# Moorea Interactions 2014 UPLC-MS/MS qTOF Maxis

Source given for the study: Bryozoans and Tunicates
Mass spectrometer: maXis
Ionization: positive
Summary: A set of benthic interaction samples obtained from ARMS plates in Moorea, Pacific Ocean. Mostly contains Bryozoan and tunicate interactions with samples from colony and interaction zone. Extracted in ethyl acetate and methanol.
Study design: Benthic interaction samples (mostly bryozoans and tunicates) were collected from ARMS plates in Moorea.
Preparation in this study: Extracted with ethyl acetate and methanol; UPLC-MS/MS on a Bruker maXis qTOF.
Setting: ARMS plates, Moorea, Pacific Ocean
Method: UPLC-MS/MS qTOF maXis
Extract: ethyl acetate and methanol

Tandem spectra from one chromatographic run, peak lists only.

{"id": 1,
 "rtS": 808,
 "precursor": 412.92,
 "peaks": [[138.41,999],[340.95,845],[183.92,803],[284.18,608],[252.43,536],[326.01,525],[356.94,525],[348.88,515],[122.31,505],[337.60,484],[148.85,464],[315.67,464],[372.59,464],[168.96,453],[267.72,443],[285.81,443],[274.66,422],[328.66,422],[350.93,412],[229.79,402],[316.58,402],[370.57,402],[231.44,391],[246.45,391],[262.94,391],[236.91,381],[342.90,371],[256.67,360]]}

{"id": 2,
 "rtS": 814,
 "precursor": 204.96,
 "peaks": [[156.84,999],[159.88,584],[177.80,500],[108.85,489],[133.86,489],[174.84,489],[123.97,468],[59.40,436],[175.82,425],[136.91,414],[179.76,414],[118.92,383],[138.85,361],[158.67,351],[97.49,340],[117.88,106]]}

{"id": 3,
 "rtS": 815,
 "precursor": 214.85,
 "peaks": [[179.84,999],[197.84,797],[179.77,680],[130.92,500],[138.85,489],[104.87,457],[61.39,425],[200.78,425],[155.79,404],[206.70,404],[116.83,361],[101.60,330],[154.91,298],[133.04,255],[175.96,53]]}

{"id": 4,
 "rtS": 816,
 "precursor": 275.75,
 "peaks": [[234.75,999],[252.75,509],[236.75,420],[198.77,409],[216.76,357],[152.62,223],[101.39,215],[116.83,193],[248.74,193],[250.70,193],[45.43,189],[106.00,186],[101.94,182],[269.68,178],[83.88,171],[120.21,171],[216.70,171],[236.90,171],[217.77,167],[168.79,163],[108.97,160],[139.72,160],[150.40,160],[227.77,160],[235.76,160],[82.06,156],[201.75,156],[209.80,156]]}

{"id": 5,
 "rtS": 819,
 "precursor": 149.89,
 "peaks": [[132.96,999],[116.84,328],[133.87,261],[123.86,194],[135.01,179]]}

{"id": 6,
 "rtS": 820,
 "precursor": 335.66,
 "peaks": [[294.67,999],[296.67,806],[276.68,757],[312.67,685],[258.68,596],[51.15,427],[113.97,419],[273.16,419],[257.75,387],[277.67,387],[79.56,379],[213.70,379],[237.68,379],[262.15,379],[82.19,370],[223.93,370],[308.65,362],[134.94,346],[216.71,346],[153.96,330],[162.98,330],[192.76,330],[215.71,330],[313.66,330],[130.89,322],[233.24,314],[276.91,314],[300.44,314]]}

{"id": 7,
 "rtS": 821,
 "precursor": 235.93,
 "peaks": [[130.89,999],[104.87,790],[216.77,670],[168.84,626],[166.82,615],[202.79,604],[164.94,582],[138.85,538],[174.85,527],[184.82,527],[124.82,516],[118.84,494],[192.75,483],[120.85,472],[216.82,472],[164.83,461],[142.88,450],[148.83,428],[150.00,428],[200.89,406],[199.77,395],[198.77,384],[165.77,373],[208.84,362],[230.74,340],[156.84,329],[169.87,307],[212.79,307]]}

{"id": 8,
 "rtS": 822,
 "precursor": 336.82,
 "peaks": [[294.67,999],[276.67,626],[288.64,490],[291.15,490],[257.76,472],[286.66,472],[188.75,463],[223.89,445],[232.69,445],[292.66,445],[142.01,400],[178.83,400],[214.74,400],[193.19,390],[296.67,390],[208.80,381],[289.67,381],[189.94,372],[259.74,354],[170.98,345],[298.64,345],[312.67,345],[194.74,336],[251.73,336],[258.68,336],[268.72,336],[234.75,327],[244.76,327]]}

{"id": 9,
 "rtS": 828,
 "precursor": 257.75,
 "peaks": [[234.75,999],[198.77,399],[253.74,300],[174.84,277],[182.77,272],[48.94,258],[216.75,258],[158.84,249],[213.77,249],[199.83,244],[136.81,239],[150.93,230],[160.84,230],[186.38,225],[217.76,225],[168.78,216],[190.79,216],[238.81,216],[126.86,206],[131.87,206],[235.75,197],[176.82,192],[253.76,192],[254.74,192],[143.83,188],[192.71,183],[130.82,174],[172.80,174]]}

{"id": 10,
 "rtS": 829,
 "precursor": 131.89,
 "peaks": [[116.84,999],[121.36,164]]}

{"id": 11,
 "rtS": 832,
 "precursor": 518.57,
 "peaks": [[498.08,999],[451.11,754],[507.08,745],[425.12,654],[476.41,509],[479.11,509],[480.10,463],[340.68,454],[424.13,445],[448.00,445],[501.44,427],[513.42,427],[365.58,409],[370.58,409],[401.53,400],[502.80,400],[430.72,390],[280.74,381],[390.97,381],[240.80,372],[400.48,372],[442.12,354],[498.58,354],[429.54,336],[387.08,327],[380.55,318],[417.23,318],[509.58,309]]}

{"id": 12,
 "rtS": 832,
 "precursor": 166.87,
 "peaks": [[133.87,999],[134.83,248],[47.20,235],[136.92,215],[106.87,196],[124.87,111]]}

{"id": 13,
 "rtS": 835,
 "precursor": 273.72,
 "peaks": [[234.76,999],[216.76,619],[198.76,600],[252.75,360],[180.66,217],[230.71,205],[170.79,197],[191.78,197],[211.75,190],[178.85,186],[212.77,186],[260.70,178],[148.89,174],[217.76,174],[250.72,174],[253.21,174],[72.07,170],[198.89,166],[225.83,166],[241.25,166],[210.84,163],[258.80,159],[106.89,155],[216.79,155],[146.09,147],[173.69,147],[196.72,147],[116.83,135]]}

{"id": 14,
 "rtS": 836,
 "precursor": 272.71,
 "peaks": [[234.76,999],[198.77,684],[216.76,619],[269.70,279],[174.84,274],[191.78,259],[166.79,243],[238.22,238],[203.98,233],[224.23,223],[266.68,223],[81.24,218],[106.88,208],[200.77,208],[221.74,208],[236.65,208],[252.76,208],[148.89,203],[154.27,203],[194.74,203],[208.78,193],[158.79,188],[176.84,183],[181.92,183],[204.77,183],[140.20,172],[238.72,172],[217.75,167]]}

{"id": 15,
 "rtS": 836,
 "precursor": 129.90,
 "peaks": [[116.83,999],[70.18,420],[82.44,355],[110.69,345],[117.40,149]]}

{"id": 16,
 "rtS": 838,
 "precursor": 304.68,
 "peaks": [[237.68,999],[247.69,570],[227.69,536],[212.99,495],[200.75,470],[133.86,462],[158.77,454],[265.68,446],[184.32,421],[245.70,396],[246.75,396],[133.97,363],[148.89,363],[234.76,347],[228.69,338],[218.76,330],[196.81,305],[160.00,297],[82.00,281],[264.69,281],[196.71,264],[245.62,248],[263.69,248],[94.36,215],[218.72,206],[300.84,206],[291.43,173],[195.89,149]]}

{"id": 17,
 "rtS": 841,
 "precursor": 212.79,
 "peaks": [[134.83,999],[133.87,380],[124.87,362],[188.71,349],[122.87,343],[140.86,319],[140.84,300],[143.37,294],[116.84,288],[142.86,288],[100.87,282],[115.88,282],[139.85,282],[163.73,276],[125.86,264],[143.88,257],[158.84,257],[200.78,257],[112.83,245],[160.77,245],[112.86,239],[136.67,239],[194.74,233],[152.82,227],[166.82,202],[90.98,190],[183.87,178],[184.01,104]]}
